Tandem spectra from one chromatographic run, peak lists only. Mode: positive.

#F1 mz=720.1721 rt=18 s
#1 226.0756:82
#2 227.0776:12
#3 248.0572:849
#4 249.0610:66
#5 250.0573:43
#6 264.0521:31
#7 266.0553:18
#8 270.0394:999
#9 271.0419:75
#10 271.1327:11
#11 272.0366:61
#12 288.0492:42
#13 473.1183:25
#14 474.1287:14
#15 475.0999:227
#16 476.1040:38
#17 477.0988:34
#18 489.0925:45
#19 490.0895:19
#20 491.0850:24
#21 492.0853:14
#22 493.0865:39
#23 495.1070:232
#24 496.1006:24
#25 497.0965:23
#26 511.0733:49
#27 517.0851:21
#28 715.1621:14

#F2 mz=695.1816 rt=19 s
#1 226.0758:999
#2 227.0786:89
#3 228.0731:45
#4 242.0715:24
#5 248.0577:665
#6 249.0608:43
#7 266.0674:24
#8 470.1145:23
#9 473.1233:52
#10 489.0898:466
#11 490.0924:78
#12 491.0877:61
#13 493.0831:12

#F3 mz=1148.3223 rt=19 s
#1 226.0817:24
#2 248.0161:18
#3 248.0580:916
#4 249.0605:45
#5 250.0526:55
#6 264.0322:22
#7 266.0685:21
#8 270.0329:12
#9 451.1440:16
#10 473.1238:999
#11 474.1282:192
#12 475.1198:143
#13 497.0909:13
#14 698.1820:105
#15 699.1807:54
#16 700.1784:35
#17 701.1732:14
#18 715.1528:19

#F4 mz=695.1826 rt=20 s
#1 160.9883:24
#2 226.0747:124
#3 242.0646:23
#4 248.0580:999
#5 249.0649:40
#6 250.0556:29
#7 270.0399:43
#8 473.1246:64
#9 475.0983:34
#10 489.0892:143
#11 527.0685:24
#12 569.0286:43
#13 571.0209:34
#14 622.0353:43

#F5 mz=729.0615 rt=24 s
#1 248.0551:151
#2 270.0420:55
#3 541.9259:51
#4 643.9581:51
#5 644.0085:999
#6 645.0101:200
#7 646.0219:81

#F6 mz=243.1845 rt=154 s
#1 81.0720:155
#2 84.0829:160
#3 84.9590:59
#4 101.0287:75
#5 102.0924:999
#6 103.0949:113
#7 119.0884:56
#8 123.1157:219
#9 124.1233:58
#10 128.1092:61
#11 156.9772:50

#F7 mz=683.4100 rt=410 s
#1 121.0661:71
#2 123.0442:60
#3 134.0900:43
#4 209.0840:39
#5 211.0945:50
#6 237.1084:55
#7 257.1426:43
#8 307.1590:38
#9 311.1527:44
#10 325.0459:39
#11 367.1789:56
#12 381.1871:46
#13 680.4532:55
#14 683.4071:999

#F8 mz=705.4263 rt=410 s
#1 313.1618:33
#2 702.9174:35
#3 705.4237:999

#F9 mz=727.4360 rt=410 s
#1 123.0826:31
#2 165.0940:40
#3 177.1126:31
#4 179.0690:43
#5 193.0911:30
#6 238.1144:32
#7 251.1384:32
#8 329.1560:32
#9 395.2796:30
#10 727.4336:999

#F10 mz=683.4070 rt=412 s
#1 123.0414:78
#2 135.0796:43
#3 181.0865:50
#4 247.2133:41
#5 307.1562:42
#6 371.1916:44
#7 407.1989:42
#8 683.4045:999

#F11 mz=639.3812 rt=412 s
#1 97.0664:31
#2 133.0890:41
#3 137.0565:37
#4 211.0943:43
#5 295.1492:32
#6 311.1480:50
#7 315.1719:33
#8 636.3840:40
#9 639.3818:999

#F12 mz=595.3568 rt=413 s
#1 179.1080:56
#2 181.0813:58
#3 209.0800:56
#4 211.0918:56
#5 212.1345:48
#6 237.1084:51
#7 323.1415:51
#8 327.1436:61
#9 595.3575:999

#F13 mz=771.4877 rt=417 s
#1 132.9872:25
#2 181.0845:28
#3 302.9987:22
#4 355.1605:24
#5 771.4857:999

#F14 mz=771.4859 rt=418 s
#1 99.9868:28
#2 123.0417:40
#3 193.0897:29
#4 209.0795:30
#5 351.1822:29
#6 771.4883:999

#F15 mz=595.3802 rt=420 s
#1 123.0426:89
#2 179.0707:33
#3 181.0843:39
#4 195.0703:35
#5 237.1123:35
#6 295.1542:70
#7 331.1985:34
#8 595.3786:999

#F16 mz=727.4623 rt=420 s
#1 123.0429:71
#2 181.0860:55
#3 237.1120:71
#4 283.1194:60
#5 351.1801:76
#6 425.2234:72
#7 727.4567:999

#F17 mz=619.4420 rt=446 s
#1 123.0427:31
#2 185.9497:29
#3 245.9355:50
#4 248.9796:28
#5 269.9407:49
#6 274.9338:52
#7 287.9491:63
#8 289.9443:72
#9 290.9310:71
#10 291.9400:66
#11 329.9599:50
#12 331.9534:124
#13 333.9509:58
#14 349.9749:39
#15 351.9600:125
#16 352.9449:42
#17 353.9557:53
#18 354.9419:32
#19 371.9661:44
#20 373.9632:53
#21 391.9745:32
#22 393.9723:224
#23 395.9677:42
#24 413.9767:118
#25 415.9736:187
#26 433.9865:30
#27 455.9880:244
#28 457.9803:66
#29 475.9907:269
#30 477.9906:522
#31 478.9907:53
#32 494.0033:27
#33 540.0073:999
#34 541.0115:78
#35 558.0191:386
#36 619.4407:583

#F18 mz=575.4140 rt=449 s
#1 123.0436:51
#2 132.9892:69
#3 181.0822:50
#4 191.1104:48
#5 197.0841:53
#6 223.0981:58
#7 237.1094:52
#8 253.1424:52
#9 294.1471:52
#10 575.4127:999

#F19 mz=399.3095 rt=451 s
#1 80.9474:48
#2 123.0424:113
#3 189.0508:54
#4 267.1202:48
#5 340.3607:73
#6 399.3082:999

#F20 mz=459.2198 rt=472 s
#1 123.0431:134
#2 123.0818:63
#3 139.0759:37
#4 177.0929:41
#5 179.0665:42
#6 181.0837:54
#7 195.0991:49
#8 197.0846:36
#9 209.0806:54
#10 237.1122:35
#11 250.1163:32
#12 255.1240:37
#13 269.1363:56
#14 403.3238:50
#15 457.2484:43
#16 457.2973:41
#17 457.3507:999

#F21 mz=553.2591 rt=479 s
#1 80.9483:39
#2 123.0433:172
#3 193.0862:128
#4 197.0820:41
#5 237.1100:116
#6 251.1259:80
#7 295.1512:74
#8 311.1448:38
#9 351.1449:41
#10 419.1824:59
#11 551.2675:50
#12 551.3255:43
#13 553.2546:999

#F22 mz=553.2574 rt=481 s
#1 123.0451:62
#2 137.0587:78
#3 179.0714:51
#4 179.1071:31
#5 197.0768:34
#6 209.0784:59
#7 211.0993:63
#8 223.0938:32
#9 235.0964:49
#10 237.1127:56
#11 251.1282:60
#12 253.1088:30
#13 281.1030:35
#14 293.1358:39
#15 295.1531:70
#16 311.1471:50
#17 325.1649:39
#18 383.2033:32
#19 419.1839:116
#20 551.2725:33
#21 553.2576:999

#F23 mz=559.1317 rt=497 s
#1 121.0655:50
#2 122.0350:30
#3 123.0426:92
#4 123.0816:44
#5 124.0481:41
#6 177.0925:46
#7 181.0838:74
#8 183.0618:37
#9 184.0618:33
#10 195.1021:56
#11 197.1132:34
#12 223.0929:42
#13 225.0635:31
#14 237.1119:63
#15 253.1016:34
#16 255.1251:61
#17 269.1315:42
#18 279.1201:40
#19 283.1252:34
#20 295.1542:42
#21 301.0614:33
#22 301.2086:37
#23 313.1580:32
#24 325.1618:53
#25 341.1535:29
#26 353.1901:40
#27 357.0687:42
#28 557.2985:40
#29 559.1315:999

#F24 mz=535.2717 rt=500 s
#1 80.9478:21
#2 123.0436:58
#3 137.0612:41
#4 137.0965:18
#5 139.0735:23
#6 181.0867:17
#7 193.0823:26
#8 195.1006:34
#9 197.0794:43
#10 237.1163:39
#11 249.1070:19
#12 255.1188:43
#13 263.1323:23
#14 277.1423:24
#15 291.1313:20
#16 293.1355:29
#17 329.0918:25
#18 356.0733:20
#19 433.2271:18
#20 434.2156:21
#21 434.2511:23
#22 435.2591:59
#23 436.2673:31
#24 437.2681:51
#25 447.2211:69
#26 448.2212:29
#27 449.2319:79
#28 462.2400:18
#29 476.2797:18
#30 479.2634:18
#31 506.2334:20
#32 507.2758:68
#33 508.2583:33
#34 509.2950:133
#35 510.2950:30
#36 535.2708:999

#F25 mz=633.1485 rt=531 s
#1 123.0419:59
#2 137.0578:36
#3 139.0754:25
#4 179.1066:20
#5 181.0858:57
#6 193.0837:53
#7 195.0984:36
#8 197.0808:78
#9 209.0826:22
#10 211.0937:29
#11 223.0642:32
#12 226.9513:20
#13 237.1112:60
#14 239.1199:28
#15 251.1277:44
#16 253.1261:21
#17 255.1217:37
#18 271.1116:31
#19 279.0806:36
#20 279.1237:30
#21 295.1480:48
#22 305.1457:21
#23 307.1551:28
#24 311.1470:35
#25 313.2022:25
#26 327.1434:28
#27 329.1568:30
#28 331.1537:26
#29 351.1800:28
#30 355.1826:20
#31 375.1827:21
#32 385.1839:20
#33 403.2059:21
#34 501.2698:28
#35 631.3224:26
#36 633.1501:999

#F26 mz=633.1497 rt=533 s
#1 121.0663:65
#2 123.0446:222
#3 137.0589:126
#4 179.1075:48
#5 181.0862:85
#6 183.0666:78
#7 193.0856:48
#8 195.0998:60
#9 197.0823:102
#10 209.0829:49
#11 221.1194:89
#12 223.0960:57
#13 239.0918:52
#14 249.1086:67
#15 253.1429:89
#16 255.1243:134
#17 293.1390:60
#18 295.1474:55
#19 300.0530:58
#20 309.1703:73
#21 311.1464:85
#22 327.1437:83
#23 329.1596:116
#24 361.2764:53
#25 363.1878:69
#26 633.1507:999

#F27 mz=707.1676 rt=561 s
#1 123.0424:57
#2 137.0590:32
#3 179.0671:32
#4 181.0843:37
#5 183.0644:33
#6 191.0274:21
#7 193.0816:24
#8 197.0807:58
#9 200.9527:19
#10 209.0800:43
#11 211.0933:32
#12 223.0972:37
#13 237.1090:46
#14 252.8702:18
#15 267.1219:32
#16 269.1363:17
#17 295.1493:20
#18 311.1431:20
#19 325.1610:23
#20 329.1621:47
#21 333.1617:19
#22 343.1723:35
#23 351.1729:23
#24 355.0793:24
#25 357.0699:32
#26 367.1683:34
#27 369.1904:19
#28 381.1947:33
#29 383.2088:23
#30 385.1803:36
#31 409.2252:24
#32 423.2089:23
#33 425.2247:20
#34 705.3867:29
#35 705.5297:22
#36 707.1677:999

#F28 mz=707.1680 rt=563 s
#1 121.0642:30
#2 123.0439:102
#3 125.0222:29
#4 137.0630:33
#5 181.0853:49
#6 183.0657:30
#7 195.1019:49
#8 197.0834:52
#9 235.1342:45
#10 237.1138:116
#11 238.1187:35
#12 251.1278:35
#13 253.1059:36
#14 255.1217:59
#15 257.1270:37
#16 279.1248:43
#17 293.1375:26
#18 295.1541:104
#19 311.1509:73
#20 313.1653:32
#21 329.1602:41
#22 337.1676:31
#23 343.1647:40
#24 345.1476:55
#25 351.1812:47
#26 355.1830:29
#27 361.1873:35
#28 367.1769:55
#29 380.1893:28
#30 381.1892:38
#31 383.1665:33
#32 385.1884:45
#33 399.2025:31
#34 427.2330:29
#35 705.3639:56
#36 707.1689:999

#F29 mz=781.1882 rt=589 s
#1 123.0445:134
#2 137.0598:165
#3 158.9663:47
#4 163.0742:51
#5 165.0570:50
#6 179.0706:66
#7 181.0839:133
#8 193.0833:72
#9 195.0995:90
#10 197.0815:85
#11 209.0777:80
#12 211.0984:48
#13 216.9270:43
#14 221.1133:40
#15 223.0959:61
#16 226.9542:48
#17 237.1133:72
#18 252.1294:42
#19 253.1083:53
#20 255.1210:77
#21 283.1199:64
#22 301.0646:40
#23 311.1436:103
#24 323.1487:65
#25 325.1644:51
#26 335.1826:42
#27 351.1797:74
#28 353.2013:42
#29 365.1972:94
#30 383.2087:70
#31 385.1909:93
#32 421.2209:49
#33 425.2142:80
#34 437.2184:41
#35 779.4963:61
#36 781.1896:999

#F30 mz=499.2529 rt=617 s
#1 123.0427:999
#2 137.0587:382
#3 151.0759:140
#4 158.9666:213
#5 163.0735:211
#6 177.0898:158
#7 179.0699:498
#8 179.1069:191
#9 181.0845:751
#10 183.0626:170
#11 193.0849:344
#12 195.1000:373
#13 197.0785:353
#14 205.0834:150
#15 209.0811:177
#16 211.0955:142
#17 223.0970:244
#18 235.1312:246
#19 237.1114:633
#20 238.1154:137
#21 239.1289:159
#22 251.1259:414
#23 253.1052:224
#24 253.1406:167
#25 255.1207:209
#26 267.1216:221
#27 279.1588:138
#28 295.1543:389
#29 309.1701:300
#30 311.1494:194
#31 325.1667:141
#32 353.1948:137
#33 369.1905:318
#34 497.2375:237
#35 497.2768:279
#36 499.2509:245

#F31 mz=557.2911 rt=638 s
#1 123.0442:785
#2 137.0602:191
#3 158.9651:312
#4 165.0517:171
#5 177.0905:278
#6 179.0683:211
#7 181.0855:932
#8 193.0844:202
#9 195.1022:587
#10 197.0806:442
#11 205.0830:179
#12 209.0790:358
#13 211.0940:275
#14 221.1140:208
#15 223.0964:312
#16 226.9525:225
#17 235.1322:368
#18 237.1110:999
#19 251.1274:240
#20 253.1033:268
#21 253.1443:210
#22 255.1224:282
#23 265.1078:154
#24 279.1556:152
#25 283.1154:231
#26 295.1527:582
#27 307.1514:195
#28 309.1680:245
#29 311.1491:450
#30 329.1568:245
#31 351.1754:205
#32 353.1607:152
#33 353.1923:255
#34 369.1867:225
#35 481.2411:150
#36 555.2786:414

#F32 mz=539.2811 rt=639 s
#1 121.0646:141
#2 123.0422:559
#3 137.0583:240
#4 165.0536:121
#5 179.0686:242
#6 179.1063:118
#7 181.0843:566
#8 193.0868:290
#9 195.0999:526
#10 197.0823:167
#11 200.9539:140
#12 209.0778:229
#13 221.1164:142
#14 223.0981:280
#15 235.1313:157
#16 237.1108:999
#17 251.0907:151
#18 251.1260:301
#19 253.1054:176
#20 267.1217:300
#21 277.1420:261
#22 279.1238:120
#23 282.2786:175
#24 283.1148:122
#25 293.1383:197
#26 295.1170:115
#27 295.1520:576
#28 297.1276:111
#29 309.1671:166
#30 351.1805:184
#31 353.1927:248
#32 367.2051:103
#33 409.2179:109
#34 411.2366:141
#35 537.2678:161
#36 539.2781:175

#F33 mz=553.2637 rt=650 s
#1 123.0427:999
#2 137.0577:297
#3 177.0882:149
#4 179.0693:288
#5 181.0850:382
#6 193.0843:481
#7 195.1006:577
#8 197.0809:348
#9 205.0447:148
#10 209.0778:276
#11 211.0965:179
#12 223.0941:220
#13 226.9556:152
#14 235.1322:315
#15 237.1119:725
#16 249.1079:151
#17 251.1267:439
#18 253.1071:211
#19 267.1258:139
#20 269.1380:140
#21 279.1194:155
#22 281.1390:137
#23 293.1357:287
#24 295.1556:481
#25 307.1528:167
#26 311.1455:267
#27 323.1479:157
#28 349.1680:164
#29 351.1765:211
#30 363.1832:140
#31 365.1886:192
#32 550.6293:780
#33 551.2745:265
#34 551.3290:163
#35 551.3640:317
#36 551.6324:440

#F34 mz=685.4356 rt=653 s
#1 123.0425:57
#2 137.0583:38
#3 158.9657:23
#4 177.0909:20
#5 179.0707:17
#6 181.0840:34
#7 193.0858:20
#8 195.0998:29
#9 197.0781:34
#10 209.0813:37
#11 216.9259:20
#12 223.0956:22
#13 226.9526:22
#14 237.1104:46
#15 251.1266:26
#16 253.1043:27
#17 255.1215:44
#18 267.1239:28
#19 279.1203:17
#20 295.1520:53
#21 309.1709:17
#22 311.1457:26
#23 323.1487:38
#24 325.1652:29
#25 329.1576:36
#26 341.1577:21
#27 367.1727:30
#28 369.1883:35
#29 379.1758:19
#30 381.1879:30
#31 383.1696:17
#32 385.1855:31
#33 387.1949:18
#34 683.3550:27
#35 683.4255:20
#36 685.4354:999

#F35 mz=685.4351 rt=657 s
#1 123.0434:22
#2 137.0573:9
#3 158.9650:10
#4 181.0856:19
#5 183.0648:6
#6 193.0843:10
#7 195.0976:14
#8 197.0793:10
#9 209.0784:13
#10 216.9232:15
#11 221.1163:7
#12 223.0971:7
#13 226.9538:18
#14 237.1099:23
#15 247.0916:6
#16 251.1272:6
#17 253.1039:12
#18 255.1217:17
#19 267.1207:10
#20 269.1345:7
#21 295.1516:11
#22 309.1398:7
#23 311.1500:15
#24 323.1437:8
#25 325.1665:11
#26 329.1571:12
#27 341.1600:14
#28 367.1769:6
#29 369.1847:10
#30 381.1884:10
#31 383.1682:10
#32 383.2067:7
#33 385.1897:11
#34 397.1846:7
#35 683.3336:8
#36 685.4347:999

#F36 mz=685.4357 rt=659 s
#1 123.0423:23
#2 137.0589:16
#3 158.9662:8
#4 179.0698:8
#5 181.0846:23
#6 193.0852:15
#7 195.1005:10
#8 197.0791:12
#9 209.0788:14
#10 216.9235:7
#11 218.9213:6
#12 226.9507:7
#13 237.1121:29
#14 251.1260:9
#15 253.1053:13
#16 255.1209:20
#17 267.1221:10
#18 269.1419:7
#19 295.1516:11
#20 311.1490:11
#21 313.1705:8
#22 323.1471:13
#23 325.1617:8
#24 329.1581:18
#25 341.1607:9
#26 343.1736:10
#27 353.1569:8
#28 367.1726:7
#29 369.1877:14
#30 381.1849:10
#31 385.1841:11
#32 386.1887:6
#33 387.2014:7
#34 425.2146:6
#35 683.3602:11
#36 685.4349:999

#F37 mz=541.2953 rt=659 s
#1 121.0632:140
#2 123.0436:934
#3 137.0591:400
#4 139.0746:171
#5 163.0742:148
#6 177.0929:217
#7 179.0697:366
#8 179.1075:136
#9 181.0848:993
#10 193.0839:364
#11 195.0992:402
#12 197.0800:208
#13 200.9526:232
#14 205.0438:210
#15 209.0779:329
#16 211.0928:142
#17 221.1165:194
#18 223.0954:205
#19 235.1318:416
#20 237.1109:999
#21 238.1123:136
#22 251.1263:468
#23 253.1073:270
#24 253.1417:211
#25 279.1587:177
#26 281.1385:181
#27 293.1741:224
#28 295.1525:848
#29 311.1500:165
#30 349.1988:149
#31 351.1767:330
#32 353.1935:233
#33 409.2213:278
#34 411.2368:161
#35 539.2734:454
#36 541.2944:370

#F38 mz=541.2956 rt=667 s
#1 123.0433:698
#2 137.0587:299
#3 163.0754:188
#4 165.0531:216
#5 179.0689:219
#6 179.1052:147
#7 181.0848:676
#8 193.0835:287
#9 195.1018:399
#10 197.0759:133
#11 200.9548:206
#12 209.0811:315
#13 221.1142:135
#14 223.0960:467
#15 235.1315:476
#16 237.1114:999
#17 238.1138:143
#18 239.0909:142
#19 239.1237:202
#20 251.1232:179
#21 253.1019:190
#22 253.1420:226
#23 255.1223:208
#24 267.1226:235
#25 277.1436:167
#26 279.1559:177
#27 293.1458:156
#28 293.1688:191
#29 295.1501:673
#30 309.1696:177
#31 311.1440:199
#32 351.1783:204
#33 353.1955:165
#34 409.2208:312
#35 539.2865:333
#36 541.2966:349

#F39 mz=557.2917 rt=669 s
#1 90.9781:412
#2 123.0435:747
#3 137.0586:428
#4 158.9651:304
#5 179.0708:285
#6 179.1065:212
#7 181.0853:759
#8 193.0863:357
#9 195.1004:821
#10 197.0811:720
#11 209.0812:369
#12 211.0962:243
#13 216.9244:186
#14 223.0962:355
#15 226.9516:323
#16 235.1311:302
#17 237.1107:999
#18 239.0910:217
#19 239.1259:262
#20 251.1269:534
#21 253.1071:198
#22 253.1440:211
#23 255.1236:279
#24 269.1366:300
#25 279.1571:202
#26 293.1393:236
#27 295.1518:597
#28 309.1713:242
#29 311.1482:387
#30 329.1630:197
#31 351.1775:189
#32 353.1988:273
#33 367.2101:207
#34 555.2766:377
#35 555.3146:285
#36 557.2938:489

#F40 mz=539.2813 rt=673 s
#1 123.0430:282
#2 137.0578:141
#3 163.0764:120
#4 179.0687:124
#5 179.1039:115
#6 181.0850:293
#7 183.0621:112
#8 193.0860:96
#9 195.0998:195
#10 196.1057:74
#11 197.0799:156
#12 200.9539:95
#13 209.0807:143
#14 211.0955:86
#15 221.1181:75
#16 223.0962:109
#17 235.1320:220
#18 237.1103:380
#19 251.1261:140
#20 253.1055:82
#21 265.1066:76
#22 267.1200:86
#23 277.1456:72
#24 281.2950:228
#25 282.2804:999
#26 283.2840:234
#27 293.1380:115
#28 295.1541:312
#29 299.3058:326
#30 311.1458:84
#31 351.1788:99
#32 351.2073:84
#33 353.1921:76
#34 409.2195:82
#35 537.2717:165
#36 539.2845:164

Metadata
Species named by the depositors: Rhinoceros unicornis
Mass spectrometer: maXis
Study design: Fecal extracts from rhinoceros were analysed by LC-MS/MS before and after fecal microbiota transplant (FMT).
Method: maXis C18 UHPLC positive
Study: SD Zoo - Rhino FMT - Maxis
Keywords: Rhino, fecal
